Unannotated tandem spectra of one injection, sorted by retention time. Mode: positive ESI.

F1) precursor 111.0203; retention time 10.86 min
109.0193; 23%
107.0111; 9%
106.0125; 23%
100.0103; 29%
99.0123; 9%
98.0109; 14%
97.0342; 10%
97.0091; 100%
89.0037; 12%
88.0042; 24%
87.0035; 8%

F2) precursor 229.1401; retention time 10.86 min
229.1415; 100%
211.1310; 9%
201.1021; 5%
168.0625; 8%
149.0901; 4%
148.0126; 12%
145.0971; 8%
107.0508; 10%

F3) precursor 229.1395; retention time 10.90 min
229.1416; 100%
213.0491; 10%
211.1353; 8%
202.8909; 8%
195.1348; 8%
188.1264; 8%
187.0623; 8%
183.1461; 10%
163.9530; 9%
149.0775; 12%
130.9673; 9%
119.9699; 7%
118.9662; 5%

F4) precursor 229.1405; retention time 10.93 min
229.1418; 100%
212.1310; 9%
189.1045; 5%
182.9648; 4%
160.1076; 7%
148.0830; 9%
119.9745; 7%

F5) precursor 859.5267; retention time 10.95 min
859.5349; 19%
857.7144; 7%
857.5836; 9%
857.5200; 9%
857.4758; 6%
857.4391; 8%
856.5874; 13%
856.5255; 10%
771.5053; 8%
771.4681; 7%
769.4728; 6%
674.5330; 6%
673.6141; 7%
604.5536; 10%
603.5330; 23%
602.5292; 5%
601.5024; 13%
600.5038; 29%
599.5012; 100%
597.4857; 6%
577.5206; 7%
382.8546; 6%
313.2655; 14%
283.0187; 44%
207.9956; 14%
185.1303; 8%
185.0697; 6%
184.0756; 40%

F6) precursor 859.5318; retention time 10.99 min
859.5350; 26%
857.5827; 10%
857.5084; 14%
856.7473; 7%
856.5796; 23%
856.5270; 16%
855.7847; 7%
774.5140; 8%
677.5410; 7%
675.5266; 7%
673.5250; 19%
656.4530; 7%
604.5349; 10%
603.5388; 30%
602.5233; 14%
601.5166; 19%
600.5126; 51%
599.5553; 9%
599.5039; 100%
575.4984; 10%
314.2667; 7%
313.2748; 27%
283.0183; 49%
267.2761; 8%
207.9977; 41%
203.1823; 7%
184.0724; 44%
86.0950; 11%

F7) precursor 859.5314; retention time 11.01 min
859.5270; 25%
857.7031; 10%
857.5794; 18%
857.5179; 34%
856.6670; 17%
856.5980; 16%
856.5001; 16%
797.5109; 10%
773.4988; 9%
725.5815; 9%
725.5519; 9%
674.6258; 11%
673.6323; 13%
673.5176; 16%
604.5300; 17%
603.5327; 18%
603.2970; 9%
600.5051; 59%
599.5034; 100%
599.4427; 16%
577.5367; 11%
313.2779; 27%
296.2441; 9%
283.0170; 63%
207.9974; 51%
184.0722; 70%
146.9773; 10%
120.9653; 12%

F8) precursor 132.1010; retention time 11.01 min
132.0997; 100%
121.9635; 22%
121.0248; 69%
117.9578; 18%
115.9595; 28%
112.0194; 25%
111.0185; 73%
109.0184; 64%
107.0116; 23%
101.0138; 21%
98.0062; 33%
97.0097; 57%
89.0019; 41%
88.0026; 22%
86.0986; 18%

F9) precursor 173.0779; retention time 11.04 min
173.0780; 100%
156.0509; 6%
143.0729; 12%
133.9272; 7%
130.0601; 7%
113.9415; 6%

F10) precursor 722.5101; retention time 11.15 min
722.5192; 62%
720.5516; 17%
719.5744; 37%
667.4812; 15%
666.4774; 37%
581.5012; 22%
578.5294; 11%
577.5181; 9%
551.5128; 13%
543.4910; 21%
542.4933; 21%
396.0471; 9%
365.2666; 11%
364.2592; 17%
360.2694; 12%
359.2572; 55%
279.2701; 15%
189.1253; 12%
186.0975; 11%
185.0785; 20%
184.0717; 100%
169.1087; 13%
164.0127; 12%
146.9832; 9%
142.9377; 14%
120.9629; 9%
117.0736; 11%
86.0991; 16%

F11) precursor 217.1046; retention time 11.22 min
217.1046; 100%
215.1346; 12%
198.0513; 9%
193.9606; 8%
177.0058; 5%
135.9224; 11%
134.0705; 11%
133.0714; 8%
115.0415; 7%

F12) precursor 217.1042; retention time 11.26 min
217.1052; 100%
192.9633; 7%
192.1096; 7%
189.1115; 7%
178.1252; 14%
178.0942; 6%
175.1207; 7%
147.1859; 7%

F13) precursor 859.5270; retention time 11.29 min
859.5249; 51%
857.6757; 8%
857.5871; 19%
857.5009; 42%
856.5829; 24%
856.5159; 23%
855.6906; 15%
843.5323; 10%
799.5220; 13%
784.4598; 9%
769.4662; 17%
678.5578; 11%
674.5221; 14%
673.5068; 17%
604.5491; 16%
603.5364; 47%
601.5030; 22%
600.5071; 71%
599.5070; 100%
597.4883; 10%
486.1891; 9%
374.9410; 10%
313.2700; 18%
283.0171; 93%
207.9940; 38%
184.0747; 60%
163.1502; 8%
146.9804; 12%

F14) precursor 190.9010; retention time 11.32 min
190.9013; 77%
168.0970; 45%
151.1171; 45%
149.9269; 26%
133.0635; 33%
116.0625; 39%
108.0651; 30%
107.0597; 77%
105.0530; 55%
84.0433; 100%
83.0603; 32%

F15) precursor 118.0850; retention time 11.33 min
118.0853; 100%
117.9801; 9%
117.9584; 10%
116.9730; 33%

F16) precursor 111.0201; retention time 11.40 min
109.0175; 13%
106.0142; 45%
100.0134; 18%
98.0065; 12%
97.0095; 100%
88.0038; 24%
78.9985; 4%

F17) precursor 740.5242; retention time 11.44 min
740.5302; 72%
738.5396; 6%
737.4518; 5%
736.5967; 5%
709.3029; 6%
605.5456; 6%
604.5398; 5%
603.5435; 17%
601.5126; 11%
600.5074; 50%
599.5041; 100%
599.3221; 4%
454.2935; 4%
430.0980; 4%
373.2160; 7%
330.2816; 10%
313.2749; 17%
308.2999; 5%
282.2752; 8%
203.1783; 7%
185.0752; 7%
184.0736; 56%
164.0078; 4%
140.0675; 7%
121.0981; 4%
107.9641; 5%
99.1225; 4%
86.0962; 5%

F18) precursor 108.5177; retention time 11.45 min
108.5171; 100%
98.5117; 73%
98.0119; 54%
97.4987; 27%
97.1696; 21%

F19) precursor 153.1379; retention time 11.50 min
153.1387; 100%
125.0946; 8%

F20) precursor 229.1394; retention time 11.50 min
229.1387; 100%
190.8825; 5%
190.1123; 3%
185.8873; 5%
163.9688; 5%
162.9960; 4%
155.0916; 5%
149.0702; 12%
80.9502; 4%

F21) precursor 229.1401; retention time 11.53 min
229.1395; 100%
200.0775; 6%
187.7815; 11%
184.8918; 13%
183.9696; 4%
163.9679; 4%
162.9082; 3%
148.0746; 4%
145.9561; 10%
141.9810; 4%

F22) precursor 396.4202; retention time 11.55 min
396.4199; 100%
394.4140; 4%
394.1455; 3%
379.3037; 6%
378.2719; 5%
357.1467; 3%
352.9559; 4%
339.0106; 5%
326.9053; 3%
312.3214; 3%
298.0585; 4%
284.8166; 8%
273.0566; 5%
271.8274; 4%
265.2608; 3%
264.2507; 6%
237.2380; 5%
185.8839; 7%
184.0759; 5%
183.1080; 8%
179.0337; 6%
173.1720; 6%
172.1685; 15%
85.0995; 5%

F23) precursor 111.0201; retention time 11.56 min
108.9957; 12%
106.0161; 22%
100.0129; 13%
97.0103; 100%
89.9431; 18%
88.0040; 27%
78.9975; 9%

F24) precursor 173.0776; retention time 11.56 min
173.0761; 100%
158.0813; 8%
151.9431; 7%
131.0836; 9%
130.0600; 31%
126.9643; 5%
117.0589; 9%
114.0657; 10%

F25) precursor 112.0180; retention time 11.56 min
110.0375; 9%
110.0127; 18%
109.0194; 26%
107.0137; 11%
106.0048; 20%
101.0124; 8%
100.0126; 7%
98.0081; 18%
97.0108; 100%
94.0616; 11%
89.0062; 23%
88.0039; 26%

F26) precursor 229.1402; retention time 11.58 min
229.1388; 100%
213.1348; 7%
211.1241; 5%
198.9946; 8%
189.1154; 11%
188.9099; 6%
186.9759; 6%
184.8927; 5%
173.0759; 4%
145.0967; 6%
130.0824; 4%
121.9730; 6%
119.9778; 5%
118.9589; 6%
116.9505; 9%
91.9799; 4%

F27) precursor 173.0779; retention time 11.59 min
173.0769; 100%
149.9422; 6%
132.9626; 5%
130.0606; 24%

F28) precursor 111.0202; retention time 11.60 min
109.0189; 91%
106.0169; 88%
101.0104; 20%
100.0142; 63%
98.0063; 50%
97.0105; 100%
94.0686; 22%
89.0017; 25%
82.9366; 24%

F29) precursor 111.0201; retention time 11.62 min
109.0203; 28%
106.0144; 100%
98.0037; 21%
97.0091; 86%
89.0030; 30%
88.0052; 54%
87.9918; 16%

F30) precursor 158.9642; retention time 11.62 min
156.8907; 12%
121.9560; 10%
90.9763; 100%

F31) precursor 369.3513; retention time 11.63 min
369.3535; 100%
367.2547; 8%
367.2261; 8%
367.1570; 10%
344.8937; 7%
324.8094; 9%
315.2993; 7%
300.8081; 7%
283.0084; 7%
257.2289; 12%
247.2454; 18%
233.2334; 11%
229.1954; 7%
215.1723; 7%
189.1620; 14%
184.8896; 8%
184.0660; 11%
169.0936; 7%
163.1476; 10%
162.1364; 10%
161.1288; 9%
151.1483; 9%
147.1152; 17%
143.9932; 7%
136.1200; 11%
135.1168; 7%
121.1002; 7%
111.1132; 8%

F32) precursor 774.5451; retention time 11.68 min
774.5471; 100%
772.5907; 18%
772.5206; 30%
771.6835; 8%
771.5121; 56%
771.4550; 10%
770.4988; 26%
635.5546; 8%
633.5919; 12%
633.5222; 13%
630.5569; 9%
599.4888; 7%
467.3088; 7%
443.4892; 8%
437.7922; 7%
419.2614; 9%
390.2748; 21%
387.2821; 10%
386.2748; 20%
385.2744; 39%
351.1960; 6%
310.3104; 10%
299.0945; 8%
204.0967; 8%
195.0006; 11%
184.0720; 90%
150.9711; 6%
97.0841; 6%

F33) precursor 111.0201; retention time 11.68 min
109.0211; 80%
107.0081; 17%
106.0140; 55%
101.0887; 8%
100.0106; 26%
98.0050; 30%
97.0090; 100%
96.0095; 21%
88.0049; 28%
82.9349; 9%

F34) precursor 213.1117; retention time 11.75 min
213.1129; 100%
172.0903; 6%
168.0777; 6%
167.0354; 7%
145.0397; 6%
131.1651; 6%
130.0498; 5%
128.0829; 8%

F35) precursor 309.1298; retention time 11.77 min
307.2771; 51%
307.1816; 78%
307.1336; 51%
304.6869; 54%
302.1561; 32%
293.0931; 68%
292.1046; 95%
274.0922; 49%
268.2969; 43%
268.1169; 73%
253.1829; 68%
239.9179; 59%
154.0624; 73%
140.9034; 87%
137.0447; 84%
121.0293; 54%
103.0438; 100%
96.9200; 78%

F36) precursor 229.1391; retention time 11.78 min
229.1398; 100%
214.0952; 5%
200.9687; 7%
190.1010; 11%
189.1275; 5%
187.0729; 7%
186.9804; 6%
186.1035; 5%
182.8995; 5%
181.9822; 7%
168.0745; 5%
163.9627; 10%
163.0002; 7%
161.0032; 5%
160.9556; 5%
148.0904; 7%
124.0849; 5%

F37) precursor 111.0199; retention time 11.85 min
111.0186; 10%
109.0145; 22%
106.0987; 8%
106.0129; 28%
100.0121; 31%
99.1268; 13%
97.0091; 44%
88.0044; 100%
83.9975; 7%

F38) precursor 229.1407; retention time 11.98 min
229.1393; 100%
190.1001; 4%
189.8831; 4%
189.1142; 5%
189.0738; 5%
184.2079; 6%
173.0734; 5%
163.9652; 5%
130.9640; 7%

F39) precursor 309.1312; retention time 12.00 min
309.1313; 100%
307.1571; 7%
307.0949; 8%
307.0603; 10%
292.2925; 5%
292.1127; 6%
275.0719; 7%
274.0935; 14%
266.9738; 11%
266.0917; 6%
250.0998; 11%
239.9328; 10%
229.1379; 10%
229.0711; 10%
197.0854; 8%
197.0419; 13%
178.0465; 11%
156.9184; 6%
112.0416; 9%

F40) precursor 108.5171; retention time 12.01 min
97.0085; 100%

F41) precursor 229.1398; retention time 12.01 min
229.1401; 100%
211.1676; 4%
204.9684; 5%
193.1584; 7%
189.1083; 8%
187.1250; 4%
184.8834; 5%
162.9061; 3%
155.9800; 5%
150.0500; 6%
149.0703; 4%
148.0871; 5%
116.9529; 3%
115.9608; 3%
108.0765; 4%
98.9981; 5%

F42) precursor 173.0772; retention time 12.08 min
173.0775; 100%
158.0729; 13%
130.0634; 25%
123.0004; 5%

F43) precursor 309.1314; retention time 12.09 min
309.1303; 100%
301.0561; 13%
292.0815; 17%
279.1529; 8%
274.0657; 10%
264.1345; 9%
251.0836; 11%
231.0661; 13%
221.9463; 6%
221.0616; 17%
220.8019; 10%
184.8919; 11%
169.0792; 9%
167.9189; 12%
166.0559; 13%
113.0729; 14%
104.0164; 7%
102.0741; 15%
87.0516; 11%

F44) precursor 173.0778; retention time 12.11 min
173.0787; 100%
169.9521; 7%
158.0848; 5%
132.9707; 5%
130.0594; 21%
130.0371; 6%

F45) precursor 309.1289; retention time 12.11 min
309.1273; 100%
307.1051; 8%
307.0507; 9%
295.6906; 6%
284.3028; 8%
275.0957; 6%
264.8250; 7%
248.1162; 7%
243.8568; 8%
169.0406; 8%
168.0357; 8%
165.1633; 8%
161.1214; 7%
124.0861; 7%

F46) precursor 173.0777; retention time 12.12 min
173.0756; 100%
159.0644; 3%
131.0783; 10%
130.0596; 18%
90.9761; 4%

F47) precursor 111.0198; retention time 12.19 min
109.0157; 43%
106.0128; 58%
101.9501; 18%
100.0101; 36%
99.0093; 25%
98.0062; 40%
97.0098; 100%
88.0035; 58%
87.0031; 30%

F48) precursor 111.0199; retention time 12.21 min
109.0190; 38%
107.0132; 41%
106.0172; 56%
101.0115; 30%
100.0154; 28%
99.8751; 13%
98.0069; 24%
97.0100; 72%
88.0023; 100%
83.9971; 34%
78.9988; 72%

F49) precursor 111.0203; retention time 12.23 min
111.0169; 6%
109.0862; 10%
109.0182; 100%
108.0186; 17%
107.8900; 8%
106.0155; 55%
100.0150; 22%
97.9971; 7%
97.0086; 49%
93.9939; 20%
88.0025; 24%

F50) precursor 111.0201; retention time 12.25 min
111.0235; 31%
106.0144; 12%
100.0114; 11%
97.0099; 100%
88.9993; 20%
88.0049; 44%

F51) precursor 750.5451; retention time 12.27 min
750.5478; 100%
748.5222; 39%
747.6127; 13%
747.5196; 44%
704.4831; 13%
609.5239; 31%
607.5580; 17%
607.4974; 17%
606.5565; 27%
605.5463; 20%
578.5282; 16%
577.5183; 34%
510.2871; 12%
390.2739; 21%
387.2834; 38%
386.2877; 13%
385.2777; 24%
364.2589; 23%
363.2800; 17%
362.2729; 31%
361.2703; 46%
330.2875; 16%
293.2992; 13%
203.1830; 12%
185.0689; 20%
184.0712; 78%
133.1053; 16%
81.0699; 14%

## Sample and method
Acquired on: maXis
Run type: pooled QC
Project: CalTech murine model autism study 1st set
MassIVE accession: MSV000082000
